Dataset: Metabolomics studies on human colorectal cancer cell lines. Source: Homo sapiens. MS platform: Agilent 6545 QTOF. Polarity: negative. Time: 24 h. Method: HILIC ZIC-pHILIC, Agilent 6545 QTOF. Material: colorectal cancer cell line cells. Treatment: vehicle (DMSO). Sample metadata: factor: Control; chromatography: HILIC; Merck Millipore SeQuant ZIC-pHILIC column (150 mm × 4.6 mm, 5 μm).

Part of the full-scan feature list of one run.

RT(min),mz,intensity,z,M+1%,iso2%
16.00,288.908,1.7e4,-,-,-
16.03,286.911,3.7e4,-,-,-
16.03,540.078,1.6e4,-,-,-
16.04,662.100,3.7e4,-,-,-
16.07,540.052,3.2e4,-,-,-
16.08,232.924,5.1e4,-,-,-
16.08,232.943,2.5e4,-,-,-
16.13,187.091,3.6e4,-,-,-
16.13,187.108,1.8e4,-,-,-
16.15,195.051,1.1e4,-,-,-
16.21,154.947,6.1e4,-,-,-
16.21,136.937,1.7e4,-,-,-
16.23,154.962,3.1e4,-,-,-
16.23,318.116,1.7e4,1,13,-
16.23,173.957,1.7e4,-,-,-
16.24,172.958,1.4e5,-,-,-
16.24,172.973,6.7e4,1,12,-
16.24,171.006,5.3e4,1,5,-
16.25,318.095,3.3e4,-,-,-
16.26,171.021,2.4e4,-,-,-
16.27,215.032,3.0e4,1,10,-
16.30,215.050,1.5e4,-,-,-
16.32,292.015,4.3e4,1,15,10
16.32,292.036,2.1e4,1,18,-
16.32,217.030,1.3e4,-,-,-
16.34,89.024,1.6e4,-,-,-
16.35,118.051,6.3e5,-,-,-
16.35,118.064,2.4e5,-,-,-
16.35,298.114,1.7e5,1,12,3
16.35,298.134,8.7e4,1,13,-
16.35,179.056,1.8e4,1,10,-
16.35,74.035,1.6e4,-,-,-
16.36,61.989,4.1e4,-,-,-
16.36,61.999,2.2e4,-,-,-
16.37,74.025,3.3e4,-,-,-
16.37,242.051,1.3e4,-,-,-
16.40,165.019,1.2e5,1,10,-
16.40,121.043,3.3e4,-,-,-
16.40,218.067,1.2e4,-,-,-
16.41,121.029,6.3e4,-,-,-
16.41,165.035,5.8e4,-,-,-
16.42,337.925,1.3e4,-,-,-
16.44,560.898,1.7e4,-,-,-
16.44,339.902,1.3e4,-,-,-
16.45,337.904,2.9e4,-,-,-
16.45,161.045,1.4e4,-,-,-
16.46,560.872,3.6e4,-,-,-
16.48,562.872,1.7e4,1,7,-
16.48,283.029,1.2e4,-,-,-
16.49,679.104,1.2e4,-,-,-
16.50,188.056,1.1e5,1,10,-
16.50,188.072,5.3e4,1,13,-
16.52,231.062,1.9e4,1,14,-
16.53,328.078,2.1e4,-,-,-
16.54,657.122,1.7e4,1,30,19
16.57,635.141,4.6e4,1,27,15
16.57,304.060,3.4e4,-,-,-
16.57,228.098,1.6e4,-,-,-
16.58,613.160,7.9e4,-,-,-
16.59,307.078,4.3e5,-,-,-
16.59,305.043,2.2e4,-,-,-
16.59,304.081,1.8e4,-,-,-
16.60,308.078,1.8e5,-,-,-
16.60,305.062,1.5e4,-,-,-
16.60,143.061,1.4e4,-,-,-
16.62,306.075,4.7e6,-,-,-
16.62,307.098,2.4e5,-,-,-
16.62,272.087,1.0e5,1,12,-
16.62,272.107,5.2e4,-,-,-
16.62,328.058,4.3e4,1,15,6
16.62,614.162,2.1e4,-,-,-
16.62,260.089,1.4e4,-,-,-
16.63,143.046,2.9e4,-,-,-
16.63,288.065,1.9e4,-,-,-
16.65,309.079,2.3e4,-,-,-
16.65,254.077,1.6e4,1,17,-
16.65,321.086,1.2e4,-,-,-
16.70,162.023,2.0e4,-,-,-
16.71,88.041,5.5e4,-,-,-
16.72,88.052,2.8e4,-,-,-
16.72,366.108,1.3e4,-,-,-
16.76,367.126,2.7e4,-,-,-
16.77,367.104,5.6e4,1,14,4
16.80,167.036,1.3e4,-,-,-
16.84,78.960,6.9e4,-,-,-
16.84,182.074,2.2e4,1,7,-
16.85,244.058,4.1e4,-,-,-
16.85,78.970,3.3e4,-,-,-
16.86,96.970,1.2e5,-,-,-
16.87,96.982,6.1e4,-,-,-
16.87,244.078,2.0e4,-,-,-
16.88,182.058,4.4e4,1,7,-
16.88,122.985,1.9e4,-,-,-
16.90,95.962,3.2e4,-,-,-
16.92,326.108,2.6e4,1,17,-
16.92,177.040,1.9e4,-,-,-
16.92,95.977,1.7e4,-,-,-
16.94,326.129,1.4e4,-,-,-
17.02,293.098,1.5e4,-,-,-
17.03,315.079,3.3e4,1,15,-
17.03,315.100,1.8e4,1,15,-
17.04,146.046,2.7e6,1,4,-
17.05,146.075,3.7e5,-,-,-
17.05,147.064,6.0e4,1,17,-
17.06,128.035,1.6e5,1,7,-
17.06,128.049,8.4e4,1,7,-
17.06,300.048,1.3e4,-,-,-
17.07,102.056,2.7e5,1,5,-
17.07,102.069,1.4e5,1,5,-
17.07,314.096,1.6e4,-,-,-
17.10,337.062,1.3e4,1,16,-
17.12,174.040,4.4e4,1,11,-
17.12,174.057,2.2e4,-,-,-
17.12,168.028,1.5e4,-,-,-
17.13,249.022,4.3e5,-,-,-
17.21,426.020,5.2e4,1,16,-
17.22,426.043,2.6e4,1,17,-
17.27,145.062,7.1e5,-,-,-
17.27,145.076,2.9e5,-,-,-
17.27,127.065,2.1e4,-,-,-
17.27,167.043,1.6e4,-,-,-
17.28,127.051,4.5e4,-,-,-
17.28,325.145,1.7e4,-,-,-
17.29,325.124,3.4e4,-,-,-
17.33,292.058,1.3e4,-,-,-
17.36,88.041,4.1e4,1,6,-
17.37,79.958,6.7e4,-,-,-
17.37,1045.005,1.3e4,-,-,-
17.38,124.007,9.3e5,1,2,3
17.38,124.021,3.6e5,1,3,5
17.38,132.045,9.3e4,-,-,-
17.39,132.030,1.8e5,-,-,-
17.39,304.070,1.3e4,-,-,-
17.40,79.969,3.2e4,-,-,-
17.43,88.052,2.1e4,-,-,-
17.43,271.003,1.2e4,1,12,-
17.45,297.971,1.2e4,-,-,-
17.48,607.077,7.3e4,1,27,-
17.51,606.075,3.7e5,-,-,-
17.51,323.027,2.3e4,-,-,-
17.51,323.048,1.2e4,1,16,-
17.52,710.046,1.6e4,-,-,-
17.54,628.055,4.7e4,1,21,7
17.54,131.046,1.9e4,-,-,-
17.55,613.139,1.4e4,-,-,-
17.58,650.036,1.8e4,1,23,-
17.61,672.018,1.1e4,-,-,-
17.67,214.066,2.7e4,1,7,-
17.70,214.048,4.9e4,-,-,-
17.73,147.030,1.6e4,1,8,-
17.76,117.019,2.6e4,1,7,-
17.78,117.033,1.3e4,-,-,-
17.89,228.931,1.2e4,-,-,-
17.95,188.939,1.5e4,-,-,-
17.98,294.903,1.3e4,-,-,-
18.01,74.025,1.3e4,-,-,-
18.03,104.048,6.3e4,1,5,-
18.03,122.967,2.1e4,-,-,-
18.04,104.035,1.2e5,1,4,-
18.30,96.970,2.3e4,-,-,-
18.30,96.982,1.4e4,-,-,-
18.36,96.975,2.1e4,-,-,-
18.37,78.960,2.9e4,-,-,-
18.37,78.970,1.6e4,-,-,-
18.47,505.987,1.9e4,-,-,-
18.60,249.027,4.1e5,-,-,-
18.63,333.058,1.8e4,-,-,-
18.73,133.014,3.4e5,1,5,1
18.73,133.027,1.8e5,1,5,2
18.74,115.004,8.0e4,1,6,-
18.74,71.014,1.8e4,-,-,-
18.75,115.016,3.8e4,-,-,-
18.75,89.025,2.3e4,1,8,-
18.89,565.046,1.3e4,-,-,-
19.23,136.937,2.2e4,-,-,-
19.25,259.019,2.9e4,1,9,-
19.33,232.924,5.2e4,-,-,-
19.33,232.943,2.5e4,-,-,-
19.35,172.958,1.5e5,-,-,-
19.35,172.973,7.3e4,1,12,-
19.35,154.962,4.7e4,-,-,-
19.35,174.957,1.1e4,-,-,-
19.36,154.947,9.2e4,-,-,-
19.38,173.957,1.7e4,-,-,-
19.49,61.989,1.5e4,-,-,-
19.60,117.019,1.5e4,-,-,-
19.60,141.019,1.2e4,-,-,-
19.62,154.062,5.0e4,1,9,-
19.62,154.077,2.5e4,-,-,-
19.63,87.009,5.3e4,1,5,-
19.63,181.060,3.0e4,-,-,-
19.63,360.121,2.1e4,1,25,-
19.63,221.012,1.8e4,-,-,-
19.64,87.021,2.8e4,1,5,-
19.65,161.045,1.0e5,-,-,-
19.65,180.076,7.1e4,1,22,-
19.67,179.056,2.8e6,1,5,-
19.67,179.088,3.7e5,-,-,-
19.67,125.024,2.2e4,-,-,-
19.67,239.022,1.7e4,1,13,-
